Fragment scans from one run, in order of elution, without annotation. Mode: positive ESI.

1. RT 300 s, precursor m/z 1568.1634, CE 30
86.0965 120
124.9999 65
184.0734 999
784.5854 174
1568.1605 53

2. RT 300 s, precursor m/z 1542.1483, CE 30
86.0965 100
124.9998 48
184.0734 999
758.5693 134
784.5859 126
1542.1461 83

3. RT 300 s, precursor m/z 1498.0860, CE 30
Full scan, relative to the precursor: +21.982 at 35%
86.0965 74
124.9995 30
184.0734 999
304.2053 29
758.5692 156

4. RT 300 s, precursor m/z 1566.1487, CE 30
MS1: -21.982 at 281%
86.0965 128
125.0001 51
146.9816 65
184.0735 999
198.0899 26
304.2024 31
782.5701 86
784.5826 89
807.5710 24
1566.1556 80

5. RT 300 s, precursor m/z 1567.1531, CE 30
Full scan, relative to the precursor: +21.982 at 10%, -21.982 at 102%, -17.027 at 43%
86.0965 139
125.0001 65
146.9821 35
184.0734 999
185.0764 53
782.5721 56
783.5716 48
784.5875 51
785.5933 52
1567.1404 56

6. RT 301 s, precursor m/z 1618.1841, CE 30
86.0965 111
124.9997 56
184.0734 999
304.2023 29
784.5841 110
806.5627 28
834.6058 83
1618.1661 45

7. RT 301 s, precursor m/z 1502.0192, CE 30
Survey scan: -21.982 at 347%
120.9660 270
164.0085 389
184.0730 443
304.2252 148
313.2744 82
599.4991 261
621.4854 745
712.4123 64
719.4595 144
762.5029 999

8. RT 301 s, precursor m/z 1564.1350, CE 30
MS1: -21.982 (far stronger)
86.0964 483
146.9817 999
184.0739 384
304.2295 160
597.4865 233
623.4993 303
721.4756 118
780.5507 797
806.5685 726
1564.1284 95

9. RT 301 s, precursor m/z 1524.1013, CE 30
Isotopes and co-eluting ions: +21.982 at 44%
86.0965 77
125.0000 41
184.0735 999
784.5920 220

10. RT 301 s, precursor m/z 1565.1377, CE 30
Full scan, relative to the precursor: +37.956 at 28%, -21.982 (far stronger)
86.0965 613
146.9821 999
184.0733 433
304.2273 270
597.4825 272
623.4976 270
780.5542 592
781.5563 472
806.5668 614
807.5716 527

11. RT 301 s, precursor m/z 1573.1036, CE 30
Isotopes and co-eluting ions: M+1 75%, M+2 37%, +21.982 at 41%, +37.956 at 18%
86.0964 305
146.9825 314
184.0736 999
185.0759 150
304.2085 146
623.4987 149
624.5034 66
748.5015 65
806.5631 244
807.5748 246

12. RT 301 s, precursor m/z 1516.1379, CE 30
86.0964 78
125.0000 45
184.0735 999
304.2159 38
732.5471 36
758.5682 164
784.5797 47
1516.1282 83

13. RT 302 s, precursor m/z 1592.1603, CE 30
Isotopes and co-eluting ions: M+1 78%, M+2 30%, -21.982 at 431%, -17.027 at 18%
86.0964 170
125.0001 86
146.9815 93
184.0734 999
624.5017 43
784.5884 80
806.5668 71
807.5682 75
808.5857 97
1592.1571 57

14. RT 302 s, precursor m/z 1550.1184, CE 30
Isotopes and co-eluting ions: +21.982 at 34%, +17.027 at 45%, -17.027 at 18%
86.0965 90
124.9999 40
184.0734 999
304.1979 26
784.5900 207
810.5014 37

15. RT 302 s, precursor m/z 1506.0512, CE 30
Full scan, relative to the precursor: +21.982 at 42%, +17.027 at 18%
81.0699 71
86.0964 124
91.0543 149
95.0855 170
184.0732 664
304.1916 131
313.2747 197
339.2899 182
599.5027 789
625.5180 999

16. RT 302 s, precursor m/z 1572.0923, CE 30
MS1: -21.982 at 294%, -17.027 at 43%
86.0965 288
146.9819 457
184.0735 815
185.0771 150
304.2200 107
601.5184 102
623.4990 374
747.4945 301
786.5931 39
806.5674 999

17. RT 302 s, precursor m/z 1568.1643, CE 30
86.0965 108
125.0000 61
184.0734 999
784.5853 237
1568.1589 82

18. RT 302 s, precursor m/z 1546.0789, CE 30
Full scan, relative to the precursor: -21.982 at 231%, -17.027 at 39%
86.0964 466
146.9817 795
184.0737 877
575.5012 141
597.4826 348
623.5018 343
721.4735 287
747.4898 202
780.5515 999
806.5668 766

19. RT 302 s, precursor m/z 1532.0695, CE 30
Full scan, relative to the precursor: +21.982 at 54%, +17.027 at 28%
81.0701 78
83.0856 56
91.0542 65
95.0855 117
121.1010 51
184.0735 391
304.2083 49
339.2895 275
625.5189 999
766.5612 85

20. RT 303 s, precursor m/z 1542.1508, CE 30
86.0965 124
125.0000 61
184.0736 999
185.0773 71
304.2172 24
758.5715 59
759.5736 62
784.5869 63
785.5897 72

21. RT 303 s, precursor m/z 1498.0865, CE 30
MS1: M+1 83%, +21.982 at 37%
74.9665 30
86.0962 42
184.0733 999
304.2203 164
710.4412 55
732.5569 35
758.5639 145

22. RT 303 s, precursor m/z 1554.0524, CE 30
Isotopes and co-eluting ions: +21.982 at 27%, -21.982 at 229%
86.0964 130
120.9662 312
146.9819 106
164.0085 233
184.0734 352
625.5183 264
647.4995 493
729.4822 118
745.4768 161
788.5240 999

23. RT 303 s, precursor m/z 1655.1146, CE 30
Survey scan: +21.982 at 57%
81.0700 89
95.0852 68
105.0701 70
121.1018 64
184.0736 78
304.1876 82
304.2277 177
339.2900 377
625.5192 999
626.5231 837

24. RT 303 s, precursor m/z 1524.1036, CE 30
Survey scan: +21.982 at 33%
86.0965 93
125.0000 50
184.0735 999
758.5691 127
766.5749 38

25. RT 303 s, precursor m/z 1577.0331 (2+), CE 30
86.0963 102
167.9790 41
184.0733 999
304.1868 57
304.2271 87
463.2250 39
710.4635 37
788.5479 45
810.4986 562
811.4973 547

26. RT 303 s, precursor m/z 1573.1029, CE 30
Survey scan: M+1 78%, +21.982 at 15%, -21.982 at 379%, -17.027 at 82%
86.0965 484
146.9818 968
184.0735 441
304.2021 160
623.5009 536
624.5009 410
747.4926 312
748.4974 272
806.5660 999
807.5698 892

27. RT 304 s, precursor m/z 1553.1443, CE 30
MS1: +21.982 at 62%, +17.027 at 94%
86.0965 111
125.0001 44
184.0735 999
185.0772 170
186.0779 60
304.1990 35
767.5705 41
768.5751 43
785.5921 71
786.5920 91

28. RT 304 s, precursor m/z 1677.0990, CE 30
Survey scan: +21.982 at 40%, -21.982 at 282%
120.9665 290
164.0089 333
203.8494 192
283.0180 607
304.2188 820
647.4979 748
648.5072 403
671.3937 218
788.5258 818
789.5292 999

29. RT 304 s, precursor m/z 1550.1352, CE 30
86.0965 92
124.9999 47
184.0734 999
766.5744 71
784.5854 142
1550.1528 36

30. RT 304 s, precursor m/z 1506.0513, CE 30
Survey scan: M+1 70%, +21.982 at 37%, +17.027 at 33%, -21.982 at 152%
164.0080 88
184.0736 999
304.2217 306
313.2741 84
599.4994 366
625.5190 408
712.7543 111
739.5150 71
788.5316 87
789.5209 107

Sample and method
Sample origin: Homo sapiens
MS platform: Thermo Q Exactive HF hybrid Orbitrap
Time: 12 days
Method: reversed phase C18, positive mode
Genotype: wild type
Material: iPSC-derived cardiomyocytes
Treatment: fatty acid supplementation
Mass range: highmz
Project: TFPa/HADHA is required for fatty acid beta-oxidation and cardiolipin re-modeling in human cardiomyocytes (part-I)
